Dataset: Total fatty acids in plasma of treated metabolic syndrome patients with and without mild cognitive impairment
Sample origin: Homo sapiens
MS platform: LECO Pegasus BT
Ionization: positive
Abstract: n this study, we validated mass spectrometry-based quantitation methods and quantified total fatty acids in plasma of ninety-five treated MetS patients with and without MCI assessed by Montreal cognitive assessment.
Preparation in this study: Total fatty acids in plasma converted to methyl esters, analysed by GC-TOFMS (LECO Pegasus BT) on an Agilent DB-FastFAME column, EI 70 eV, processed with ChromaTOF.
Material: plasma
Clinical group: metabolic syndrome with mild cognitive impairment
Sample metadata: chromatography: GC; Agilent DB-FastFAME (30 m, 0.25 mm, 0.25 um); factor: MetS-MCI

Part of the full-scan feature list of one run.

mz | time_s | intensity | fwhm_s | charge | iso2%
69.034 | 820 | 1.8e3 | 98 | - | -
67.042 | 1111 | 1.2e2 | 46 | - | -
79.054 | 1136 | 4.8e3 | 65 | - | -
